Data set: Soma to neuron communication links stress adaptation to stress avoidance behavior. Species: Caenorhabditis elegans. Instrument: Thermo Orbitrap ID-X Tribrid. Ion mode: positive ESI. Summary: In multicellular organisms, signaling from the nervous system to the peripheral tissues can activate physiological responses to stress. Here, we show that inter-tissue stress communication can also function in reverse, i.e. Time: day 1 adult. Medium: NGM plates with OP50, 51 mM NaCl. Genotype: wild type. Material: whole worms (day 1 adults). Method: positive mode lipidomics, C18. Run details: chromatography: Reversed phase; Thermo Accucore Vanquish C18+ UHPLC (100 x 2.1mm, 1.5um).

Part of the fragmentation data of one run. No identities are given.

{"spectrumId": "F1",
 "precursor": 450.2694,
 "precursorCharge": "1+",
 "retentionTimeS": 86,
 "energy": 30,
 "msms": {"88.1118": 100,"98.8532": 41,"119.0849": 79,"257.0165": 41,"265.3295": 42}}

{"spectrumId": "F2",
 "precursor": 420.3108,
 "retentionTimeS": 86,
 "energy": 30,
 "msms": {"60.0807": 32,"85.0283": 57,"97.0647": 22,"99.0442": 16,"121.1009": 15,"420.3130": 100}}

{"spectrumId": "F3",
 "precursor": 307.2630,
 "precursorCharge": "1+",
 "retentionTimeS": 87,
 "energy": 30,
 "msms": {"83.0860": 32,"109.1013": 69,"111.0800": 35,"123.1164": 46,"149.1319": 46,"162.8967": 32,"203.1827": 37,"219.1384": 99,"289.2159": 89,"307.2646": 100}}

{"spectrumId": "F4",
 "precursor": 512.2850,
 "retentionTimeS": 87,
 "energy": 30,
 "msms": {"88.1124": 95,"89.0595": 100,"161.0803": 98,"240.2185": 83}}

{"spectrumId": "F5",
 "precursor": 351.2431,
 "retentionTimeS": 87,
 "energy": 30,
 "msms": {"95.0851": 32,"102.0910": 92,"121.1017": 29,"123.0797": 29,"123.1167": 100,"184.1327": 27,"193.1393": 26,"202.1083": 32,"270.9950": 40,"317.8799": 44,"334.7277": 49}}

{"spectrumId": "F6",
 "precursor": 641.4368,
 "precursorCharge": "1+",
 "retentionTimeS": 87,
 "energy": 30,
 "msms": {"102.0915": 39,"184.0731": 56,"231.1168": 27,"258.1682": 29,"385.2679": 28,"510.9124": 23,"641.4390": 100}}

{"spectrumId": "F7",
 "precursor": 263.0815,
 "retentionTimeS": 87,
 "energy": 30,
 "msms": {"104.9922": 100,"132.1387": 39,"254.1319": 36,"263.0836": 73}}

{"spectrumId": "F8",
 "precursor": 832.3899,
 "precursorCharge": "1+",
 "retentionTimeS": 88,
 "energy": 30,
 "msms": {"142.9660": 6,"184.0737": 20,"209.0593": 100,"252.7408": 5,"253.0859": 15,"289.9150": 4,"354.9380": 5}}

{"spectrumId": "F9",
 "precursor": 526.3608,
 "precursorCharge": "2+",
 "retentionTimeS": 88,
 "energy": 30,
 "msms": {"123.1167": 12,"128.1068": 3,"166.1591": 3,"184.1694": 14,"185.1729": 1,"189.1479": 1,"202.1070": 8,"234.1777": 2,"284.1855": 5,"285.1816": 3,"302.1969": 3,"325.7221": 2,"334.7277": 9,"335.2284": 4,"367.2567": 1,"375.7669": 28,"376.2682": 11,"385.2711": 4,"456.3027": 2,"456.7980": 1,"467.3466": 3,"476.3167": 13,"476.8188": 6,"485.2851": 6,"495.8336": 2,"526.3613": 100,"567.3647": 5,"568.3683": 1,"585.3761": 9,"586.3751": 2,"668.4443": 2,"750.5316": 2,"768.4614": 4,"769.4733": 2,"868.5515": 24,"869.5549": 11}}

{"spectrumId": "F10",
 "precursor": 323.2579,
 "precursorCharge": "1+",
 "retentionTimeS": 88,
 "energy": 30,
 "msms": {"83.0492": 90,"95.0853": 49,"123.1166": 100,"137.1328": 79,"173.9050": 45,"197.2242": 45,"261.1565": 47,"305.2473": 74,"323.2612": 57}}

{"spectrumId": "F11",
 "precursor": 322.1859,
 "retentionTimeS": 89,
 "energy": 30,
 "msms": {"51.4964": 81,"72.4459": 80,"188.6409": 77,"209.2991": 72,"231.2103": 100}}

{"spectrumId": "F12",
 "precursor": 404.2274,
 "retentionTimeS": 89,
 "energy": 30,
 "msms": {"58.0499": 36,"86.0401": 37,"88.1120": 100,"101.0595": 36,"102.9844": 45,"135.1541": 41,"178.8388": 39,"334.7213": 44}}

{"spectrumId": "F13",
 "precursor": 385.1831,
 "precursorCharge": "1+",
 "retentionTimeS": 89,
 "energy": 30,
 "msms": {"88.1121": 91,"97.0650": 100,"123.0413": 63,"244.9055": 62}}

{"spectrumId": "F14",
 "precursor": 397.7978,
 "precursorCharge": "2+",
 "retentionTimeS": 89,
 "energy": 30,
 "msms": {"83.9363": 17,"88.1122": 35,"102.0907": 28,"119.0852": 100,"123.1166": 17,"163.9153": 17,"194.8585": 15,"247.2028": 18,"347.7531": 26,"397.7970": 51}}

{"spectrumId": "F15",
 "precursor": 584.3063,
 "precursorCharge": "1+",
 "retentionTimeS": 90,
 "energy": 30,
 "msms": {"89.0596": 82,"102.0086": 80,"123.1173": 100,"417.4229": 85}}

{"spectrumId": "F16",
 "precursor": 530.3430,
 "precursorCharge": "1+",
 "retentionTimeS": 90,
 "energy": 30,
 "msms": {"88.1120": 34,"95.9598": 29,"119.0855": 29,"170.1545": 100,"205.2584": 29,"403.0916": 30}}

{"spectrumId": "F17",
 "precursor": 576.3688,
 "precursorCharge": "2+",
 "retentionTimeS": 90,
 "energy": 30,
 "msms": {"123.1168": 18,"153.2199": 12,"202.1078": 78,"208.7133": 14,"375.7645": 15,"485.2868": 13,"576.3741": 100,"868.5634": 24,"931.6218": 14,"968.5578": 19}}

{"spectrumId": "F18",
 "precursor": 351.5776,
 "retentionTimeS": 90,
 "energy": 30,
 "msms": {"57.0698": 27,"97.0643": 39,"102.0912": 61,"109.1010": 31,"121.1015": 28,"123.0806": 37,"123.1168": 100,"150.8837": 28,"193.1388": 29,"199.7854": 25,"202.1092": 50,"284.1860": 29,"296.8081": 27}}

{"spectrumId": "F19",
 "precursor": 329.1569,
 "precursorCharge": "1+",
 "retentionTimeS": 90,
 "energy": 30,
 "msms": {"87.0132": 30,"88.1118": 32,"209.0969": 100,"329.1552": 35}}

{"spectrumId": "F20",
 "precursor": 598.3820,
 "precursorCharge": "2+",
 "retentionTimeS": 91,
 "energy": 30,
 "msms": {"150.4854": 17,"161.6740": 16,"176.9537": 15,"447.7918": 21,"501.4311": 18,"548.3409": 45,"548.8349": 36,"598.3870": 100}}

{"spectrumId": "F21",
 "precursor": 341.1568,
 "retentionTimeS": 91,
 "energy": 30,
 "msms": {"83.0845": 56,"123.1164": 60,"167.1546": 53,"341.1540": 100}}

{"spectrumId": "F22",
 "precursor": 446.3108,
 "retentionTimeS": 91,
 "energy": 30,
 "msms": {"64.8857": 41,"88.1119": 97,"102.1281": 46,"113.0595": 56,"119.0853": 100,"149.0956": 46,"280.7635": 39}}

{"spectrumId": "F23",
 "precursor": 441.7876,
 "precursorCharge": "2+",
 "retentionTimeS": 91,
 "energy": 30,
 "msms": {"102.0911": 100,"103.0943": 3,"115.0388": 3,"119.0852": 5,"123.1166": 45,"124.1201": 3,"128.1068": 5,"159.0651": 3,"166.1584": 3,"176.0917": 3,"193.1377": 3,"202.1074": 23,"216.1227": 68,"217.1260": 6,"234.1776": 16,"234.6797": 5,"284.1856": 16,"285.1823": 4,"291.1942": 4,"298.2007": 3,"302.1956": 3,"334.7276": 68,"335.2288": 22,"385.2694": 5,"402.2126": 4,"441.7878": 95,"485.2850": 17,"486.2888": 5,"499.3046": 3,"585.3737": 28,"586.3760": 7,"607.3926": 2,"628.4229": 7,"699.4055": 35,"700.4144": 12,"821.5163": 3}}

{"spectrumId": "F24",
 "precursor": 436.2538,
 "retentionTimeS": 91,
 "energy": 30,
 "msms": {"123.0796": 80,"177.7960": 76,"252.0289": 72,"390.1890": 100}}

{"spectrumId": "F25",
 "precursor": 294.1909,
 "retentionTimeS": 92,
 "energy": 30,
 "msms": {"202.1075": 53,"221.1174": 100,"246.0301": 44,"251.0235": 49,"277.2170": 53}}

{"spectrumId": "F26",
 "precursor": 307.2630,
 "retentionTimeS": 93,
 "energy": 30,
 "msms": {"73.9107": 59,"95.0852": 64,"109.1010": 56,"123.1178": 50,"149.1324": 84,"169.0854": 50,"219.1396": 65,"289.2156": 59,"307.2650": 100}}

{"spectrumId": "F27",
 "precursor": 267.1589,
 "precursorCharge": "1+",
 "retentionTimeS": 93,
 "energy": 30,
 "msms": {"121.1023": 100,"123.1169": 93,"249.1865": 96}}

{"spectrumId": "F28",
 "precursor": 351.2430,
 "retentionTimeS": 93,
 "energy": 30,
 "msms": {"102.0913": 100,"123.1173": 91,"173.0217": 36,"193.1384": 42,"202.1066": 38}}

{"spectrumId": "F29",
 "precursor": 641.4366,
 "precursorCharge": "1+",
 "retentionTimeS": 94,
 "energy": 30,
 "msms": {"123.1168": 15,"184.0728": 94,"184.1690": 73,"258.1696": 70,"285.1791": 13,"340.2470": 30,"385.2735": 13,"541.3517": 21,"641.4408": 100}}

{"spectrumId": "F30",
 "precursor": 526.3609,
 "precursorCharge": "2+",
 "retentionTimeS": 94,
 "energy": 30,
 "msms": {"123.1166": 12,"128.1069": 3,"133.0858": 2,"166.1585": 3,"184.1693": 13,"185.1729": 1,"202.1072": 8,"234.1774": 1,"284.1853": 6,"284.6839": 1,"285.1831": 3,"302.1963": 4,"325.7205": 2,"327.1961": 2,"334.7275": 10,"335.2289": 5,"375.7666": 25,"376.2682": 11,"385.2703": 5,"434.7830": 1,"456.3013": 2,"467.3479": 4,"476.3169": 13,"476.8184": 8,"485.2849": 6,"526.3610": 100,"567.3636": 5,"568.3677": 2,"585.3743": 8,"586.3769": 2,"668.4500": 2,"750.5299": 2,"768.4591": 5,"769.4645": 2,"868.5516": 26,"869.5536": 12}}

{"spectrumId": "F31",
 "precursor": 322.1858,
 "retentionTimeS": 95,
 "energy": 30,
 "msms": {"111.0810": 100,"176.0648": 70,"310.1825": 68}}

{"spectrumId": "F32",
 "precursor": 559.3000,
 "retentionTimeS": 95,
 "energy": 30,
 "msms": {"128.0700": 100,"147.0784": 9,"154.0570": 7,"425.2589": 8}}

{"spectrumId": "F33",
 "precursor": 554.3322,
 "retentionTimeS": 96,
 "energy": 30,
 "msms": {"88.1119": 100,"94.0771": 4,"105.6812": 4,"125.6536": 4,"209.2586": 4,"292.5504": 4}}

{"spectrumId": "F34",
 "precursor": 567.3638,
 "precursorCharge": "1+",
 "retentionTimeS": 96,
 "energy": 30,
 "msms": {"84.0814": 12,"102.1275": 14,"160.9947": 13,"202.1078": 30,"284.1852": 19,"347.7839": 15,"485.2857": 43,"509.2247": 12,"567.3669": 100}}

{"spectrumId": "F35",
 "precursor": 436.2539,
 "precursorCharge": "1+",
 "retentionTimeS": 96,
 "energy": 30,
 "msms": {"52.0856": 100,"77.1113": 99,"139.5428": 87,"266.6351": 83}}

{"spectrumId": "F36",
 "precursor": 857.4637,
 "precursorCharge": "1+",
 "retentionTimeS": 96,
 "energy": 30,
 "msms": {"123.1170": 23,"159.0656": 14,"166.1594": 11,"184.0738": 19,"216.1228": 100,"216.1468": 13,"298.2017": 22,"360.1646": 18,"429.2244": 12,"643.3458": 21,"682.4935": 7,"857.4624": 40}}

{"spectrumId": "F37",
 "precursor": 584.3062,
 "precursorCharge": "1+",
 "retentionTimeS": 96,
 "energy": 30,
 "msms": {"104.8906": 89,"245.1240": 100,"276.0722": 86,"290.1521": 89}}

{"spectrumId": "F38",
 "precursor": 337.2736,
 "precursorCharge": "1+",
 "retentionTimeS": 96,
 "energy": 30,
 "msms": {"90.8793": 78,"113.0947": 79,"123.0803": 98,"337.2775": 100}}

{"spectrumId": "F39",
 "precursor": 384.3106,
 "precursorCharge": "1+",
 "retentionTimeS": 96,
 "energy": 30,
 "msms": {"50.9027": 31,"69.0873": 31,"85.0285": 59,"88.1119": 54,"95.0859": 40,"331.0435": 27,"334.3992": 30,"384.3142": 100}}

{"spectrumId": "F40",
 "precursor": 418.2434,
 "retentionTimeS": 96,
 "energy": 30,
 "msms": {"55.8898": 40,"74.0960": 56,"84.8971": 40,"88.1118": 100,"113.0588": 53}}
